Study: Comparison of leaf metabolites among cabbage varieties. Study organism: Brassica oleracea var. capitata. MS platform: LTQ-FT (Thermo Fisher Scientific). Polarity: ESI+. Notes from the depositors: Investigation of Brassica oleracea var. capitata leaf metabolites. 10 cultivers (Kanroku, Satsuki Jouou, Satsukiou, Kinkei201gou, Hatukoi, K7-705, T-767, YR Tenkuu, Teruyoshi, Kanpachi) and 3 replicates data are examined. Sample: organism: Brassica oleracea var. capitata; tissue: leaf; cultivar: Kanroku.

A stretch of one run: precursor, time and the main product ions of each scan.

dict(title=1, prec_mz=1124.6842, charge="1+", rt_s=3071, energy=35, masses=[863.4869, 864.5326, 899.4362, 994.7083, 995.6251, 1037.7690, 1038.6699, 1062.8230, 1065.7595, 1066.6411, 1067.6613, 1096.7988, 1105.8364, 1106.6689], heights=[1, 2, 1, 3, 5, 1, 4, 1, 35, 100, 2, 4, 7, 27])

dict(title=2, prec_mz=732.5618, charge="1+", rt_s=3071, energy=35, masses=[409.3896, 470.5164, 520.3411, 552.5433, 570.4026, 598.2695, 608.9378, 612.3154, 619.4207, 620.4710, 622.3735, 714.3544, 715.4550, 724.0906], heights=[2, 2, 4, 11, 100, 3, 2, 2, 3, 50, 4, 3, 3, 3])

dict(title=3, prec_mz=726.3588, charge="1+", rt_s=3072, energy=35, masses=[364.3778, 435.5171, 451.2162, 516.2341, 596.4373, 609.2059, 613.4077, 614.4220, 657.8290, 688.6921, 690.2264, 692.3478, 707.5975, 708.4393], heights=[9, 9, 9, 13, 61, 29, 85, 24, 12, 12, 9, 12, 45, 100])

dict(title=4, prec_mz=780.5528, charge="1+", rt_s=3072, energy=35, masses=[284.1255, 500.4756, 502.2485, 518.6169, 520.2994, 548.7220, 667.8958, 682.6340, 697.6171, 706.4322, 722.3875, 734.0613, 744.5383, 762.4417], heights=[29, 88, 86, 42, 51, 100, 78, 24, 27, 29, 66, 26, 33, 50])

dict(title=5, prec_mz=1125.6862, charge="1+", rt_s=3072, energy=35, masses=[865.5004, 900.6490, 995.5670, 996.6025, 1038.4685, 1039.6797, 1063.7427, 1065.7511, 1066.7466, 1067.6422, 1096.7206, 1097.7134, 1106.6479, 1107.6465], heights=[2, 2, 3, 6, 2, 4, 2, 5, 53, 100, 2, 4, 9, 26])

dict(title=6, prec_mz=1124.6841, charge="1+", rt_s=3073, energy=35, masses=[863.4258, 864.5182, 898.6079, 994.5472, 995.6582, 1037.6060, 1038.6243, 1065.6831, 1066.6084, 1067.5001, 1095.6587, 1096.7812, 1105.6858, 1106.6735], heights=[2, 2, 2, 7, 7, 3, 3, 100, 90, 2, 3, 4, 24, 26])

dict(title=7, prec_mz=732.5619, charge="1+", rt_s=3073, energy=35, masses=[426.5072, 454.3221, 487.3381, 552.5386, 570.4246, 593.4091, 598.3707, 611.1656, 612.2516, 620.3494, 714.3929, 715.2548], heights=[1, 2, 1, 9, 100, 2, 4, 1, 1, 32, 3, 3])

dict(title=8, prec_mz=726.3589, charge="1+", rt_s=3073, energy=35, masses=[245.0327, 315.1301, 371.3307, 448.4214, 449.3488, 587.5999, 612.5272, 613.3499, 614.4297, 627.3540, 655.5235, 689.6413, 708.0526, 708.7468], heights=[34, 39, 37, 35, 57, 30, 30, 36, 100, 52, 30, 26, 60, 38])

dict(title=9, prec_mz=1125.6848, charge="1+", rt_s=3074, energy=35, masses=[864.5225, 865.5695, 899.5657, 995.6089, 996.6709, 1038.6255, 1039.6050, 1063.6768, 1066.6074, 1067.6478, 1096.6433, 1097.6890, 1106.6522, 1107.6714], heights=[2, 2, 1, 4, 6, 2, 3, 1, 54, 100, 2, 3, 11, 28])

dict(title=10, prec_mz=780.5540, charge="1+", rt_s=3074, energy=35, masses=[281.2310, 371.8386, 425.3008, 500.3129, 502.3730, 506.8390, 518.4023, 520.3367, 667.4650, 668.5289, 697.4432, 762.2119, 763.0067, 768.2797], heights=[43, 35, 65, 60, 65, 39, 41, 72, 74, 100, 44, 70, 75, 49])

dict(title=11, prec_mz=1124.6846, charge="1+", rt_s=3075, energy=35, masses=[863.4807, 864.4718, 899.5712, 994.5950, 995.6807, 1037.5527, 1038.5703, 1065.6335, 1066.6177, 1067.6588, 1095.5967, 1096.6489, 1105.6539, 1106.6030], heights=[1, 2, 2, 7, 6, 3, 3, 70, 100, 1, 3, 3, 15, 24])

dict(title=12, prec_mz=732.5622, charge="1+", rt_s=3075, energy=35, masses=[379.1017, 451.0516, 453.3422, 552.3973, 570.3702, 601.6389, 612.1552, 619.6785, 620.5051, 622.5012, 644.2252, 714.1251, 715.3280], heights=[1, 1, 1, 11, 100, 1, 1, 7, 18, 2, 2, 4, 2])

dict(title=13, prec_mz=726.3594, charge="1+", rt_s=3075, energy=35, masses=[299.1837, 345.1513, 385.7692, 390.1970, 429.6680, 527.3523, 596.3741, 609.2289, 612.8224, 613.4311, 627.2404, 707.3936, 708.0858, 709.1646], heights=[14, 16, 15, 17, 19, 20, 54, 25, 23, 100, 27, 52, 33, 31])

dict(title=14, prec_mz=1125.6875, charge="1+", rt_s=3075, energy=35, masses=[864.4958, 899.4507, 900.7048, 995.6321, 996.6581, 1038.6389, 1039.6826, 1065.8459, 1066.6545, 1067.6505, 1096.6299, 1097.6802, 1106.5800, 1107.6261], heights=[2, 2, 2, 8, 7, 4, 4, 9, 89, 100, 3, 4, 21, 28])

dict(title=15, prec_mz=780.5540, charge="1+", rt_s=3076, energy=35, masses=[373.8497, 425.2635, 441.4047, 500.2960, 502.3842, 505.8008, 518.1730, 520.6064, 553.3011, 558.8894, 582.4493, 667.3922, 668.3593, 680.8487], heights=[24, 26, 20, 100, 50, 20, 49, 33, 24, 51, 27, 96, 81, 21])

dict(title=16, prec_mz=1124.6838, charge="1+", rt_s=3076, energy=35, masses=[863.5437, 864.4342, 898.5656, 899.6527, 994.5327, 995.6973, 1037.6746, 1038.7147, 1065.5881, 1066.5947, 1095.6304, 1096.6970, 1105.6180, 1106.6378], heights=[2, 1, 2, 2, 7, 6, 3, 3, 100, 95, 3, 4, 19, 22])

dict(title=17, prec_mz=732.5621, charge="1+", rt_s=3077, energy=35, masses=[534.4879, 552.4584, 570.3073, 598.0392, 611.7326, 620.4338, 701.2078, 714.2332], heights=[1, 10, 100, 1, 1, 16, 1, 2])

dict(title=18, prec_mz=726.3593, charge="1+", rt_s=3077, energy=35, masses=[293.1549, 332.0915, 469.4514, 501.5817, 511.3621, 553.3350, 589.9738, 613.4870, 614.5175, 627.3728, 655.2125, 690.5845, 691.2688, 707.5700], heights=[10, 16, 13, 10, 20, 23, 12, 100, 37, 20, 11, 14, 13, 74])

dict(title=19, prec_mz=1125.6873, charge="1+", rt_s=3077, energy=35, masses=[865.5217, 899.7317, 995.6885, 996.6523, 1038.6014, 1039.6008, 1063.8234, 1065.8445, 1066.6361, 1067.6252, 1096.5778, 1097.7708, 1106.5581, 1107.7197], heights=[2, 1, 5, 6, 3, 3, 2, 7, 63, 100, 2, 3, 15, 29])

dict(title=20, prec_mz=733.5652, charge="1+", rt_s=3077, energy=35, masses=[319.2397, 404.7913, 525.5348, 550.1122, 552.3684, 553.4545, 570.3588, 571.4388, 610.3095, 612.1138, 621.3968, 622.4449, 635.3266, 715.4330], heights=[3, 4, 4, 3, 3, 17, 18, 100, 3, 4, 26, 6, 4, 21])

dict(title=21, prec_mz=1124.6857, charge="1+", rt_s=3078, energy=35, masses=[863.5614, 864.6281, 898.5680, 994.5740, 995.5771, 1037.5883, 1038.6265, 1065.6655, 1066.6388, 1067.6996, 1095.5986, 1096.7250, 1105.6892, 1106.6628], heights=[2, 2, 2, 8, 7, 3, 4, 92, 100, 2, 3, 4, 21, 25])

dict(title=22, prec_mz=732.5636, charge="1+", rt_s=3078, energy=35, masses=[552.3149, 570.3524, 571.0123, 620.3694, 714.5142], heights=[8, 100, 1, 18, 1])

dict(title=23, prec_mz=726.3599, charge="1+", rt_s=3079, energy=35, masses=[425.3484, 431.4604, 455.5317, 462.4432, 482.0085, 581.4218, 612.4410, 613.3912, 627.5729, 631.1972, 631.8553, 639.4847, 707.7099, 708.3590], heights=[17, 16, 21, 27, 18, 14, 21, 100, 16, 14, 65, 28, 28, 14])

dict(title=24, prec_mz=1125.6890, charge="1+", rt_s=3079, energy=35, masses=[899.4221, 995.5548, 996.5461, 1038.7756, 1039.6152, 1063.6808, 1065.8141, 1066.6274, 1067.6033, 1068.6639, 1096.6743, 1097.6902, 1106.6865, 1107.6671], heights=[2, 7, 7, 3, 4, 2, 7, 75, 100, 2, 3, 4, 18, 27])

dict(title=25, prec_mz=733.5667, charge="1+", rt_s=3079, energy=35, masses=[291.0223, 303.2474, 438.9310, 453.5394, 548.0946, 553.3655, 570.5724, 571.4006, 611.3416, 612.2718, 621.4863, 622.3413, 683.0683, 715.1609], heights=[3, 4, 3, 11, 5, 8, 28, 100, 6, 6, 17, 6, 3, 5])

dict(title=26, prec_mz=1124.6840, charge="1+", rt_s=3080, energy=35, masses=[863.4570, 864.5033, 898.4980, 899.5071, 994.6105, 995.5975, 1037.6733, 1038.7065, 1065.6323, 1066.6199, 1095.6833, 1096.7289, 1105.6733, 1106.6494], heights=[1, 2, 2, 2, 5, 6, 1, 3, 67, 100, 2, 3, 14, 25])

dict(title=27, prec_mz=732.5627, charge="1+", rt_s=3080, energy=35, masses=[520.0840, 534.2331, 552.4561, 570.3791, 620.2285, 622.3249, 714.5215], heights=[1, 1, 12, 100, 10, 1, 1])

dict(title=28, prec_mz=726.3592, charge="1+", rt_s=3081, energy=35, masses=[357.3076, 391.4760, 468.2782, 527.5200, 596.6304, 609.1525, 613.4773, 614.6812, 631.4888, 634.1498, 655.5167, 681.2874, 707.3183, 708.4587], heights=[12, 14, 17, 13, 14, 12, 100, 25, 9, 14, 23, 18, 62, 49])

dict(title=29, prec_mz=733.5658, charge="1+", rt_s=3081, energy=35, masses=[534.3903, 546.9822, 553.3276, 570.5061, 571.4566, 593.4979, 599.5283, 603.6286, 612.3140, 619.7961, 621.4438, 684.2057, 715.4265, 716.5743], heights=[3, 3, 9, 20, 100, 5, 4, 3, 6, 5, 23, 3, 7, 2])

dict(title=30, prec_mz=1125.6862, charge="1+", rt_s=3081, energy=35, masses=[864.5691, 899.5062, 900.5474, 995.5153, 996.6481, 1038.7129, 1039.6519, 1065.8903, 1066.7847, 1067.6613, 1096.6794, 1097.7435, 1106.6218, 1107.6492], heights=[2, 2, 2, 6, 7, 4, 4, 9, 100, 86, 3, 4, 19, 26])

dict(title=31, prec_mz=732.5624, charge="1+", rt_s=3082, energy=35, masses=[534.5444, 552.5242, 570.4354, 619.4756, 620.4102, 714.3391], heights=[1, 13, 100, 3, 9, 3])

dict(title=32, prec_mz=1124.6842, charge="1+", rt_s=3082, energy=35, masses=[863.3806, 864.4395, 949.6824, 994.6003, 995.6400, 1037.7316, 1038.7455, 1062.7061, 1065.6292, 1066.6016, 1067.5171, 1096.6606, 1105.7900, 1106.6183], heights=[2, 2, 2, 3, 7, 2, 3, 1, 38, 100, 3, 4, 11, 22])

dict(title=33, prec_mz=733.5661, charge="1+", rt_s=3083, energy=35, masses=[453.2543, 455.3912, 521.1260, 553.4893, 570.5340, 571.3420, 599.3808, 603.1461, 612.3898, 615.2780, 621.3802, 622.4178, 629.5646, 715.5543], heights=[5, 6, 4, 16, 39, 100, 5, 3, 13, 8, 15, 9, 6, 6])

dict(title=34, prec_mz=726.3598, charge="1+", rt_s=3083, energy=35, masses=[482.2313, 550.4396, 574.6340, 596.3472, 597.7585, 613.4235, 614.4317, 627.4998, 631.6042, 632.5469, 655.2793, 676.6550, 707.2801, 708.4453], heights=[18, 20, 15, 50, 22, 100, 95, 26, 24, 23, 20, 22, 87, 84])

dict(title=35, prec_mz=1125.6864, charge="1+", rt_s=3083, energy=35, masses=[864.5482, 865.4036, 995.0099, 995.6603, 996.6589, 1038.8137, 1039.6849, 1063.7140, 1066.5474, 1067.6169, 1096.7346, 1097.5863, 1106.6270, 1107.6246], heights=[2, 2, 2, 6, 7, 3, 4, 2, 100, 96, 4, 3, 21, 27])

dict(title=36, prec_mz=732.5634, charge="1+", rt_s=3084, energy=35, masses=[550.0555, 552.4034, 570.4131, 598.5250, 619.5562, 620.3836, 714.6638], heights=[1, 9, 100, 1, 2, 6, 2])

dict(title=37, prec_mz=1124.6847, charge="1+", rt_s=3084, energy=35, masses=[864.5758, 899.5250, 994.4706, 995.5444, 1038.6956, 1065.5736, 1066.5840, 1067.6562, 1095.6553, 1096.6570, 1105.6654, 1106.6345], heights=[1, 1, 2, 9, 3, 34, 100, 3, 1, 4, 7, 26])

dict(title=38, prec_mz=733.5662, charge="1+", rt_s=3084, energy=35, masses=[321.2226, 361.3866, 411.7082, 453.2858, 553.4357, 570.3450, 571.4944, 612.0865, 613.5764, 621.3749, 635.5745, 649.8773, 715.6708, 716.5190], heights=[5, 3, 3, 5, 11, 20, 100, 5, 3, 21, 3, 4, 7, 4])

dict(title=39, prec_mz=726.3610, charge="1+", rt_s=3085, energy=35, masses=[408.3374, 497.4391, 567.3060, 601.5330, 609.4868, 613.4499, 615.2327, 628.8426, 631.9024, 654.5673, 655.5092, 690.5020, 707.4543, 708.4769], heights=[11, 18, 20, 9, 10, 100, 10, 12, 12, 27, 46, 18, 43, 12])

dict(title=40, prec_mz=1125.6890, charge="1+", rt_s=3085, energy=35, masses=[864.5436, 899.5626, 995.6550, 996.6924, 1038.7053, 1039.6649, 1062.6921, 1066.0531, 1066.7095, 1067.6420, 1096.6223, 1097.5984, 1106.6545, 1107.6284], heights=[2, 2, 8, 4, 3, 3, 2, 19, 100, 70, 4, 3, 26, 16])

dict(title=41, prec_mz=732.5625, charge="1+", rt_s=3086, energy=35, masses=[552.4673, 570.2980, 620.3870, 714.4164], heights=[7, 100, 9, 1])

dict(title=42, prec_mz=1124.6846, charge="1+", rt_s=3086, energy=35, masses=[863.6022, 864.5978, 994.7244, 995.7104, 1037.7573, 1038.7411, 1062.7234, 1065.7556, 1066.6501, 1067.7278, 1095.6311, 1096.5959, 1105.7811, 1106.6519], heights=[1, 2, 4, 6, 1, 3, 1, 45, 100, 2, 2, 5, 10, 25])

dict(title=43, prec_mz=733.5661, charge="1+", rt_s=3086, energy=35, masses=[425.3935, 453.3022, 521.5414, 553.2453, 570.6700, 571.5108, 593.8904, 612.3657, 620.3649, 621.4315, 622.3193, 653.4960, 704.3782, 715.5952], heights=[3, 5, 3, 22, 19, 100, 6, 3, 3, 10, 6, 3, 3, 4])

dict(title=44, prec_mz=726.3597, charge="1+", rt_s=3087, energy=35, masses=[334.1807, 353.3139, 396.0422, 435.3850, 469.1624, 576.7448, 613.5158, 614.5084, 632.6180, 638.7418, 640.6430, 682.3943, 707.5922, 708.3798], heights=[31, 30, 25, 23, 23, 29, 50, 57, 23, 17, 33, 18, 100, 48])

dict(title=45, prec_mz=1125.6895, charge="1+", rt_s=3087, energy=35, masses=[864.5269, 899.6002, 995.5725, 996.6697, 1038.7104, 1039.7701, 1063.6182, 1066.0935, 1066.8311, 1067.6753, 1096.6481, 1097.6888, 1106.6747, 1107.6418], heights=[2, 1, 4, 8, 2, 4, 2, 13, 66, 100, 2, 4, 11, 30])

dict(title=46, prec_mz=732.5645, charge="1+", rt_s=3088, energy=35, masses=[534.5130, 552.4367, 570.3764, 619.3001, 620.4575, 714.4443], heights=[2, 8, 100, 2, 7, 1])

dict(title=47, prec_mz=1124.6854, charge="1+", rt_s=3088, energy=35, masses=[863.5063, 864.5461, 948.6179, 994.5547, 995.6272, 1037.5869, 1038.6155, 1062.7559, 1065.6577, 1066.5712, 1095.6980, 1096.7339, 1105.6805, 1106.6714], heights=[2, 2, 2, 8, 7, 3, 4, 2, 99, 100, 4, 3, 23, 24])

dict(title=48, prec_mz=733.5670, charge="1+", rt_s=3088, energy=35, masses=[453.2121, 521.3135, 535.4022, 552.8131, 553.7027, 570.4150, 571.3962, 579.1218, 612.4430, 619.4720, 621.4782, 623.3501, 715.2081, 716.4266], heights=[2, 3, 3, 4, 17, 20, 100, 3, 10, 4, 18, 4, 3, 4])

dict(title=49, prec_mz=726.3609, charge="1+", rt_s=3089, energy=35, masses=[446.5167, 469.3884, 526.6237, 546.8133, 596.4372, 611.7939, 613.4398, 614.7326, 628.1510, 631.4383, 640.9176, 646.1526, 696.6986, 707.5228], heights=[30, 23, 24, 47, 48, 42, 90, 52, 23, 28, 23, 26, 28, 100])

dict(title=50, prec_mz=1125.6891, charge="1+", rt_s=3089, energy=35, masses=[864.5078, 994.7830, 995.6531, 996.6190, 1038.6323, 1039.6141, 1063.7903, 1065.9446, 1066.6774, 1067.6449, 1096.6841, 1097.8019, 1106.6384, 1107.6565], heights=[2, 2, 7, 7, 4, 4, 2, 14, 99, 100, 3, 3, 27, 25])

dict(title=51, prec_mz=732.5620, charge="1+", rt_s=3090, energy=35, masses=[534.3511, 552.4737, 569.8738, 570.4822, 619.3516, 620.5239, 714.4227], heights=[2, 10, 14, 100, 6, 11, 3])

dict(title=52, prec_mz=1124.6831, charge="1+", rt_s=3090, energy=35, masses=[863.4967, 864.6050, 898.5745, 899.6294, 994.5896, 995.6497, 1037.6963, 1038.6489, 1065.6128, 1066.6165, 1095.5618, 1096.5756, 1105.6444, 1106.6115], heights=[2, 1, 2, 2, 6, 7, 3, 3, 75, 100, 3, 4, 17, 25])

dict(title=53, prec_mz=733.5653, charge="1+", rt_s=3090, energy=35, masses=[452.2527, 477.2491, 517.3125, 553.4252, 570.7211, 571.3914, 593.4460, 598.2893, 621.4144, 647.1649, 649.2982, 714.8785, 715.5338, 716.4090], heights=[3, 3, 2, 16, 33, 100, 3, 2, 13, 4, 2, 5, 5, 2])

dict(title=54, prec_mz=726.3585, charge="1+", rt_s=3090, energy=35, masses=[296.9278, 410.2951, 450.1685, 473.5532, 596.3050, 612.0923, 613.5209, 614.3801, 636.6063, 637.5068, 642.7997, 657.4639, 665.9827, 707.5060], heights=[27, 27, 31, 32, 15, 17, 80, 77, 18, 14, 18, 15, 21, 100])

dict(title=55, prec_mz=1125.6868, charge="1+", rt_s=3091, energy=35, masses=[864.4762, 949.5612, 995.6145, 996.5941, 1038.5833, 1039.5931, 1063.6967, 1066.6250, 1067.6401, 1096.6090, 1097.6226, 1106.0557, 1106.7606, 1107.6978], heights=[3, 2, 6, 8, 3, 4, 2, 89, 100, 3, 4, 2, 22, 24])

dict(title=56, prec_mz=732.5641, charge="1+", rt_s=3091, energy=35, masses=[534.4009, 552.5283, 570.3494, 601.7751, 619.6437, 620.4775, 631.6301, 701.0932, 714.3980], heights=[2, 8, 100, 1, 3, 10, 1, 1, 3])

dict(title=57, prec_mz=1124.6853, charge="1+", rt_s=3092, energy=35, masses=[863.6189, 864.4889, 899.5286, 994.5304, 995.5376, 1037.7046, 1038.6182, 1065.6637, 1066.6056, 1067.6256, 1095.5742, 1096.6194, 1105.6986, 1106.6602], heights=[2, 2, 1, 5, 7, 2, 3, 58, 100, 2, 2, 4, 13, 22])

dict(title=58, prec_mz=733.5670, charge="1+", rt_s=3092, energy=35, masses=[411.0957, 422.4980, 432.3531, 447.2646, 521.2902, 523.4604, 553.3495, 565.3046, 570.3744, 571.3288, 612.2620, 620.5107, 621.4543, 715.4301], heights=[5, 3, 3, 5, 12, 4, 11, 3, 30, 100, 5, 4, 18, 5])

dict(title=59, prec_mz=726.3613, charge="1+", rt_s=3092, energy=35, masses=[373.2405, 427.3206, 596.4282, 601.3568, 613.5420, 614.4209, 627.1905, 628.3560, 639.5703, 671.7067, 694.1623, 698.4513, 707.6188, 708.4733], heights=[11, 10, 15, 9, 100, 17, 12, 11, 14, 10, 12, 14, 39, 21])

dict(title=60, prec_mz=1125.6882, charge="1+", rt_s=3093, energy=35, masses=[864.5901, 899.5732, 994.9871, 995.6777, 996.6121, 1038.6443, 1039.6331, 1066.5623, 1067.5916, 1068.4993, 1096.6243, 1097.6863, 1106.6534, 1107.6411], heights=[2, 2, 2, 6, 5, 4, 4, 100, 91, 2, 3, 4, 22, 20])
